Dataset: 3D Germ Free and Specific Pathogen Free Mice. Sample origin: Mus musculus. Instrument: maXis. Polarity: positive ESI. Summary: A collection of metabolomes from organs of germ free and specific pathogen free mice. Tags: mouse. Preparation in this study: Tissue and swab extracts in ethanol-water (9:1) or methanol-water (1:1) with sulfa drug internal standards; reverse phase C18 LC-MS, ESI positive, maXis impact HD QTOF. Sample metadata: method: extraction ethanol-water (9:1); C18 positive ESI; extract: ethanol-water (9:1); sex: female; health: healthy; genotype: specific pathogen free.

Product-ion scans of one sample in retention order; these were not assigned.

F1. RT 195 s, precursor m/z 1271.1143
106.0720 | 127
189.0664 | 119
191.0862 | 182
192.0546 | 125
193.0531 | 216
278.8426 | 117
350.1164 | 999
351.1185 | 263
351.3603 | 117
352.1210 | 121
352.9307 | 135
922.0106 | 119
1205.4143 | 115
1238.6921 | 117

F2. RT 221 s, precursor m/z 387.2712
110.0806 | 158
129.1091 | 154
143.9992 | 156
147.1190 | 142
158.1014 | 352
161.1116 | 137
170.0994 | 142
178.1219 | 256
185.0998 | 147
203.1026 | 158
204.1084 | 559
205.1349 | 999
206.1307 | 140
206.1503 | 179

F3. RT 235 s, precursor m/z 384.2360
129.0775 | 156
129.1091 | 138
132.0573 | 140
156.1427 | 127
166.0691 | 136
178.1232 | 332
183.1498 | 577
200.1770 | 142
205.1347 | 999
230.9315 | 147
270.9890 | 151
272.1617 | 129
273.1267 | 133
303.0151 | 179

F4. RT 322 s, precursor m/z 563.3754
129.1068 | 122
130.0594 | 165
176.0641 | 144
179.9599 | 137
184.0766 | 135
278.1328 | 122
320.0115 | 137
341.9931 | 124
348.8572 | 122
359.0064 | 141
375.2073 | 150
394.1378 | 124
503.2340 | 126
563.3757 | 999

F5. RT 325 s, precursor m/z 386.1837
94.0470 | 130
174.8740 | 154
203.1549 | 152
217.1563 | 199
218.1663 | 100
219.0921 | 126
220.9585 | 106
227.7526 | 141
233.1916 | 999
234.1955 | 431
234.2387 | 113
236.0676 | 130
266.2507 | 130
321.9346 | 113

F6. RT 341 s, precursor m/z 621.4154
95.0966 | 103
102.0657 | 100
212.9368 | 131
237.1440 | 129
304.1442 | 101
310.0976 | 98
355.2043 | 112
370.2148 | 101
415.9838 | 93
506.0251 | 103
508.1379 | 103
539.2495 | 95
547.0463 | 105
621.4178 | 999

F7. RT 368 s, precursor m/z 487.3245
99.9941 | 92
131.0089 | 88
159.1399 | 96
180.0402 | 83
186.0316 | 79
206.9665 | 88
264.9792 | 82
266.9339 | 96
268.2704 | 88
292.1153 | 94
311.1594 | 96
331.2244 | 92
446.1404 | 83
487.3257 | 999

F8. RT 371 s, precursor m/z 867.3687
184.0789 | 47
189.0882 | 47
227.0990 | 54
325.9701 | 50
336.0964 | 50
369.9505 | 48
389.4201 | 69
434.9496 | 48
437.1940 | 136
453.1653 | 999
454.1697 | 378
455.1685 | 224
523.0182 | 56
524.7608 | 46

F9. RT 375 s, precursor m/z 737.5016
109.1048 | 131
135.0065 | 127
184.1142 | 169
242.9833 | 117
305.2164 | 135
390.2369 | 150
431.8258 | 117
437.1920 | 895
438.1940 | 156
514.8680 | 117
622.1084 | 144
641.3091 | 129
735.3949 | 139
737.5012 | 999

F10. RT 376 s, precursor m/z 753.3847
96.9292 | 117
131.0201 | 98
184.0818 | 102
190.1231 | 102
207.0207 | 114
262.8960 | 125
437.1928 | 999
438.1935 | 112
439.2008 | 182
443.0634 | 112
500.0421 | 112
558.1629 | 127
589.2944 | 102
751.4921 | 104

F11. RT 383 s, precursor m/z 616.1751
115.0508 | 97
184.0817 | 196
263.9896 | 108
267.0083 | 102
325.0343 | 97
419.7015 | 99
528.0176 | 97
557.1600 | 161
557.2081 | 127
558.1584 | 222
559.3091 | 130
573.1778 | 108
613.3270 | 109
616.1736 | 999

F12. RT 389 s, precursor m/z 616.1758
97.0720 | 27
184.0770 | 41
498.1469 | 49
502.8236 | 26
543.1439 | 44
555.1628 | 31
556.1653 | 28
557.1630 | 285
557.9508 | 37
558.1638 | 114
559.1700 | 47
580.6639 | 30
614.1798 | 78
616.1754 | 999

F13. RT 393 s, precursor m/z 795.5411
184.0775 | 215
185.0836 | 115
233.1327 | 155
284.1588 | 107
327.1702 | 104
337.1288 | 102
341.3024 | 107
416.1904 | 106
421.9688 | 107
445.7074 | 153
591.1536 | 129
674.3582 | 107
764.0939 | 116
795.5461 | 999

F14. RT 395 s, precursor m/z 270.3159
121.1108 | 126
132.8441 | 108
148.0947 | 133
152.0613 | 96
158.1958 | 466
159.2008 | 171
170.9196 | 110
179.0863 | 133
187.2424 | 131
188.9216 | 103
192.0050 | 133
217.8023 | 185
230.1467 | 103
270.3134 | 999

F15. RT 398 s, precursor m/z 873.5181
125.0113 | 54
184.0746 | 51
335.1524 | 68
353.1654 | 67
413.2231 | 53
539.2643 | 85
553.2657 | 63
570.2593 | 55
595.3285 | 999
596.3337 | 272
597.3311 | 159
598.3159 | 71
613.3635 | 61
661.5811 | 54

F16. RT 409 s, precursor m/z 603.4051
158.0535 | 87
164.9390 | 86
184.0871 | 107
203.0588 | 81
232.7629 | 83
324.1358 | 80
409.7318 | 75
436.8829 | 92
439.6978 | 93
450.0662 | 75
452.8538 | 84
521.3204 | 84
522.2104 | 87
603.4061 | 999

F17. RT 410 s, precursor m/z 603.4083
97.1113 | 144
171.1043 | 120
176.1065 | 95
184.0733 | 165
263.1636 | 103
272.9330 | 105
327.2566 | 103
370.2875 | 110
390.1938 | 109
421.2180 | 97
438.3147 | 97
459.2439 | 123
541.9672 | 107
603.4050 | 999

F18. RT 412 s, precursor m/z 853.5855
115.9629 | 197
117.0947 | 136
118.1046 | 171
164.9184 | 136
184.0871 | 147
273.1364 | 136
481.3288 | 157
518.3137 | 176
518.3265 | 266
527.0633 | 140
561.2336 | 140
737.0234 | 140
807.0515 | 136
853.5833 | 999

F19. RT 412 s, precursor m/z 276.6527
51.0449 | 113
105.0764 | 124
111.0818 | 129
117.0807 | 113
119.0981 | 108
149.0298 | 239
152.1128 | 106
153.0802 | 122
160.8872 | 108
195.0937 | 156
221.1210 | 145
224.1303 | 999
225.1622 | 115
274.2790 | 198

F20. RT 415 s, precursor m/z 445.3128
91.0736 | 131
104.1200 | 114
113.0491 | 114
125.0084 | 161
129.0752 | 122
148.0923 | 116
164.1204 | 135
184.0751 | 131
279.2079 | 110
353.3006 | 131
361.8065 | 137
419.1808 | 163
430.6945 | 124
445.3151 | 999

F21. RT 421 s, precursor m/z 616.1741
87.0541 | 140
104.1159 | 162
184.0763 | 431
319.2256 | 396
435.2718 | 240
525.0114 | 136
532.3425 | 130
557.1589 | 440
557.2566 | 124
558.1652 | 136
558.2938 | 140
559.2587 | 168
614.1838 | 278
616.1766 | 999

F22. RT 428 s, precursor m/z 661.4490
104.1140 | 87
139.0737 | 84
158.9969 | 101
176.0854 | 133
178.1275 | 95
184.0803 | 83
337.2056 | 95
362.2241 | 105
387.2114 | 91
419.2051 | 95
523.1872 | 106
543.2658 | 87
582.1169 | 91
661.4444 | 999

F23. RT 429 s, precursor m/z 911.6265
97.0741 | 121
117.0959 | 125
142.9517 | 125
184.0777 | 136
197.0815 | 125
205.1374 | 129
239.1472 | 117
415.1005 | 115
443.2077 | 138
486.3004 | 121
608.0829 | 140
868.4725 | 119
870.2191 | 125
911.6277 | 999

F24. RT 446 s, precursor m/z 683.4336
125.0047 | 140
133.0918 | 113
163.0806 | 124
184.0786 | 379
186.0835 | 115
344.3795 | 115
395.3150 | 154
431.0166 | 119
465.2210 | 115
526.2794 | 119
528.2919 | 124
588.3587 | 122
600.1580 | 122
683.4334 | 999

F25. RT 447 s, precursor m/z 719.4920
95.0927 | 108
184.0743 | 327
185.0795 | 206
200.0814 | 125
204.0938 | 119
234.1263 | 105
261.0171 | 112
302.1507 | 107
307.0318 | 123
380.2516 | 112
449.2270 | 134
465.2407 | 110
504.3162 | 119
719.4877 | 999

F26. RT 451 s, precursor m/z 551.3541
137.0535 | 122
141.0827 | 99
171.0679 | 108
184.0776 | 194
195.1163 | 108
281.1612 | 130
304.1443 | 126
326.1715 | 103
469.1222 | 124
470.8287 | 118
503.2566 | 101
521.7877 | 116
535.2733 | 101
551.3542 | 999

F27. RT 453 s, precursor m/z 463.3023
142.0619 | 79
149.1392 | 72
195.0663 | 86
205.0520 | 75
222.8804 | 84
262.1971 | 100
262.9186 | 70
280.8280 | 82
337.2728 | 85
345.2063 | 110
384.2872 | 78
385.1020 | 79
410.0897 | 88
463.3022 | 999

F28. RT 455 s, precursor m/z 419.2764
97.8904 | 100
105.0754 | 127
117.1022 | 139
124.0420 | 131
145.1033 | 139
147.1239 | 131
149.0347 | 119
157.1076 | 129
171.0730 | 117
184.0771 | 164
247.9535 | 106
263.1763 | 121
383.9753 | 108
419.2734 | 999

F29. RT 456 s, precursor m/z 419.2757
121.0780 | 122
124.0442 | 114
132.0275 | 88
137.0533 | 88
151.0702 | 122
163.0246 | 95
171.0703 | 103
204.1476 | 88
268.2112 | 101
289.7346 | 109
292.3016 | 104
293.1369 | 96
376.2513 | 91
419.2754 | 999

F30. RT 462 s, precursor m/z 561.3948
157.1100 | 121
176.9169 | 132
184.0707 | 147
222.8949 | 132
240.1037 | 147
261.1484 | 139
262.1902 | 132
293.1703 | 167
297.0855 | 128
301.1663 | 134
335.2441 | 145
352.9417 | 137
461.1646 | 130
561.3969 | 999

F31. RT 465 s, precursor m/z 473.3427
89.0740 | 74
105.0815 | 74
123.0853 | 63
177.0149 | 66
185.0781 | 74
207.0777 | 72
213.0759 | 76
280.1453 | 75
301.0182 | 66
313.2099 | 75
333.1984 | 63
367.0659 | 64
411.3946 | 68
473.3428 | 999

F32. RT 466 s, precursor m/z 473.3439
153.0163 | 55
155.1332 | 56
187.1310 | 49
205.1430 | 65
238.9565 | 49
263.1313 | 51
267.1187 | 52
267.2292 | 54
331.1842 | 60
341.3134 | 52
345.2505 | 58
397.9475 | 57
457.1316 | 53
473.3437 | 999

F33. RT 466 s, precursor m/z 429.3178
97.1132 | 69
109.0694 | 63
175.1449 | 74
181.9601 | 68
227.1022 | 61
236.1227 | 62
245.1477 | 58
254.9066 | 55
259.1674 | 57
290.1071 | 52
323.1914 | 57
373.2232 | 52
427.3226 | 56
429.3186 | 999

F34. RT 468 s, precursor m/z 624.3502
100.0555 | 135
135.0179 | 137
164.0210 | 133
173.0846 | 213
184.0773 | 340
271.9058 | 135
283.0774 | 133
341.3022 | 158
439.3450 | 999
440.3468 | 276
441.3430 | 158
531.8840 | 143
606.2405 | 127
621.4437 | 235

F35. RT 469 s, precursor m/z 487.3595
155.0639 | 157
187.0033 | 167
203.1097 | 195
221.0857 | 216
247.0999 | 159
249.1037 | 177
251.0086 | 151
284.1790 | 157
291.1374 | 170
365.2556 | 162
375.1918 | 241
375.9163 | 170
377.7994 | 151
487.3589 | 999

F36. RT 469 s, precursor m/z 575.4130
184.0980 | 98
189.0775 | 95
202.9567 | 90
210.0490 | 105
283.2640 | 97
291.1577 | 123
294.2047 | 102
369.2325 | 105
387.1448 | 107
436.1076 | 95
439.3315 | 114
517.2433 | 102
531.2842 | 104
575.4112 | 999

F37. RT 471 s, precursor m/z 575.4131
124.0576 | 122
162.0719 | 95
166.0922 | 113
169.0589 | 112
219.1834 | 95
221.1093 | 95
230.1136 | 85
246.0948 | 85
250.1967 | 92
419.2416 | 88
459.1100 | 94
513.3373 | 138
555.4329 | 85
575.4156 | 999

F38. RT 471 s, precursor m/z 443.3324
94.0759 | 154
142.9588 | 167
150.1092 | 140
165.0932 | 256
167.1030 | 129
181.1216 | 256
182.9911 | 129
184.0760 | 138
194.1211 | 138
239.0887 | 132
291.0932 | 145
297.1990 | 152
315.2292 | 134
443.3311 | 999

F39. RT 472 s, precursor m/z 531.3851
109.0694 | 105
149.1367 | 96
166.9360 | 91
281.1511 | 138
305.2024 | 97
329.1975 | 80
363.2789 | 87
365.1985 | 88
416.2107 | 83
423.2315 | 90
437.2059 | 88
458.0755 | 87
515.1655 | 125
531.3845 | 999

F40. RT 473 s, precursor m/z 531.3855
54.9786 | 101
85.1106 | 115
105.0490 | 100
182.9375 | 112
265.1861 | 110
269.0978 | 108
293.1726 | 101
326.2182 | 101
348.3008 | 101
365.2025 | 136
491.3282 | 110
495.1292 | 117
496.2799 | 105
531.3902 | 999

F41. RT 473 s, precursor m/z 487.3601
121.0082 | 87
136.0942 | 87
146.0819 | 104
172.9527 | 93
177.1499 | 101
182.1184 | 95
184.0741 | 86
185.0783 | 99
237.9590 | 99
252.1689 | 77
257.1267 | 87
296.9388 | 86
304.2899 | 80
487.3600 | 999

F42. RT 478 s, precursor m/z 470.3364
152.1104 | 163
167.0722 | 180
199.1125 | 227
226.2612 | 155
229.1317 | 183
324.2858 | 147
335.2191 | 147
343.2295 | 188
347.2035 | 147
386.8163 | 219
391.2034 | 149
443.3253 | 999
444.3258 | 329
470.3354 | 221

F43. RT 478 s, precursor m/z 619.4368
86.1046 | 124
184.0767 | 999
268.1106 | 122
279.2047 | 163
287.2061 | 124
344.2319 | 124
375.6850 | 134
395.3188 | 142
444.2357 | 124
531.2520 | 128
616.1796 | 222
617.1712 | 352
617.5059 | 124
619.4377 | 252

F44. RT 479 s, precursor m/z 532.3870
79.0739 | 306
108.0937 | 248
111.0503 | 263
117.0981 | 244
133.0963 | 290
137.1162 | 480
175.1369 | 267
223.1117 | 286
233.1749 | 248
236.1623 | 236
290.2100 | 670
355.2161 | 232
474.2722 | 290
532.3896 | 999

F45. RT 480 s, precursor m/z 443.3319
153.0997 | 124
161.0307 | 96
175.1499 | 115
181.1295 | 186
200.1344 | 107
201.1622 | 93
207.0746 | 98
211.0928 | 90
227.0299 | 100
238.1180 | 83
263.2308 | 88
308.2725 | 83
381.2531 | 122
443.3330 | 999

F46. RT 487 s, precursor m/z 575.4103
105.0836 | 87
164.9243 | 96
171.0313 | 93
224.0271 | 91
234.0774 | 90
251.0524 | 104
349.2656 | 87
363.2483 | 94
392.2772 | 88
400.8631 | 88
409.3046 | 88
516.3209 | 219
517.3422 | 145
575.4104 | 999

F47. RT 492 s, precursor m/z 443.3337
109.1089 | 130
110.9436 | 100
142.9755 | 150
178.1727 | 106
184.0792 | 145
234.0321 | 111
264.2709 | 130
265.0340 | 126
266.2846 | 132
308.1231 | 128
356.0712 | 122
374.2649 | 135
437.0880 | 122
443.3328 | 999

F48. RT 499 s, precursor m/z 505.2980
95.0946 | 812
151.0825 | 892
164.0313 | 999
164.9328 | 812
182.1317 | 839
198.1236 | 852
237.1532 | 826
246.1166 | 933
257.1458 | 865
353.1812 | 852
367.3099 | 826
399.2929 | 905
470.2034 | 852
503.3413 | 799

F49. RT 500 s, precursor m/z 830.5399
175.0188 | 188
184.0755 | 999
187.0876 | 129
308.2941 | 270
347.2444 | 136
350.2735 | 143
355.2165 | 127
374.2226 | 159
381.3043 | 143
449.1935 | 143
543.3380 | 131
798.5193 | 174
811.5101 | 145
828.5329 | 170

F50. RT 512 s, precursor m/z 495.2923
121.0727 | 256
127.1136 | 157
139.0802 | 400
141.0883 | 175
164.1255 | 170
165.0608 | 219
167.0737 | 725
185.0841 | 902
241.1443 | 159
323.1468 | 312
381.1572 | 210
383.1677 | 243
435.2709 | 466
495.2923 | 999

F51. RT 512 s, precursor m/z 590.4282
108.0947 | 738
113.0681 | 287
117.0978 | 502
140.0717 | 283
175.1351 | 312
233.1702 | 400
248.2729 | 320
291.2153 | 523
334.2120 | 295
418.2714 | 556
419.2678 | 283
422.7818 | 523
512.3578 | 632
590.4273 | 999

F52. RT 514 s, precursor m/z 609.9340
117.0964 | 577
137.1117 | 385
175.1369 | 399
186.1019 | 394
186.1276 | 999
215.1430 | 455
244.1644 | 581
255.1670 | 375
273.1793 | 347
353.2695 | 417
387.3053 | 370
389.2498 | 567
539.2727 | 361
606.3708 | 586

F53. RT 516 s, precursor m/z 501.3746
85.1160 | 77
169.0873 | 44
193.0525 | 87
195.0659 | 51
209.0820 | 53
223.0637 | 55
240.0916 | 44
241.0735 | 65
252.1435 | 53
297.2743 | 45
329.1615 | 47
331.2058 | 44
471.6786 | 53
501.3754 | 999

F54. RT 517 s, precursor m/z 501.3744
105.0856 | 46
123.0522 | 55
133.1054 | 53
151.0775 | 40
169.0950 | 63
173.0414 | 38
197.0823 | 52
229.0833 | 40
237.1223 | 38
241.0821 | 40
291.1913 | 42
394.2087 | 39
411.3541 | 38
501.3738 | 999

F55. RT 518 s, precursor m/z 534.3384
133.0985 | 61
149.0589 | 64
278.1839 | 71
305.0875 | 65
323.8704 | 64
362.1996 | 66
366.1447 | 76
422.2151 | 454
422.2666 | 65
423.2106 | 104
423.2174 | 64
532.3275 | 65
532.4801 | 63
534.3391 | 999

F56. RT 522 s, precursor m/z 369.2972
97.1073 | 81
135.1219 | 79
174.9949 | 105
183.1901 | 102
260.1281 | 81
306.2380 | 79
317.7752 | 79
324.3227 | 445
325.3292 | 176
326.3242 | 76
327.2312 | 82
327.8283 | 86
367.1992 | 79
369.2974 | 999

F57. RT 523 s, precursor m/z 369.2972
107.0919 | 105
109.1130 | 189
113.0638 | 93
119.0547 | 114
141.0968 | 130
183.1933 | 103
186.0963 | 98
231.0887 | 102
260.1335 | 127
324.3267 | 562
325.3261 | 278
354.3736 | 109
367.3210 | 116
369.2987 | 999

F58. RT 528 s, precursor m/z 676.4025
107.0939 | 152
184.0762 | 231
188.0810 | 182
224.1348 | 182
231.0971 | 150
267.2257 | 152
306.1711 | 196
308.1715 | 157
493.3324 | 148
614.1953 | 164
616.3876 | 348
617.3887 | 371
674.3937 | 148
676.4009 | 999

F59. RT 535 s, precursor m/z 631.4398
97.0740 | 127
175.1290 | 215
207.0720 | 168
212.0615 | 131
221.0914 | 127
233.1913 | 125
251.0902 | 129
267.1608 | 172
278.1891 | 164
391.3369 | 157
447.2927 | 149
486.3745 | 125
505.3348 | 164
631.4354 | 999

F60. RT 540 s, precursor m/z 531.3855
76.1044 | 109
93.0224 | 107
132.1029 | 124
150.0386 | 103
177.0925 | 999
178.0911 | 175
193.1232 | 421
194.1317 | 101
238.1459 | 116
281.1721 | 229
296.1854 | 125
309.2017 | 137
413.2815 | 133
441.3212 | 140
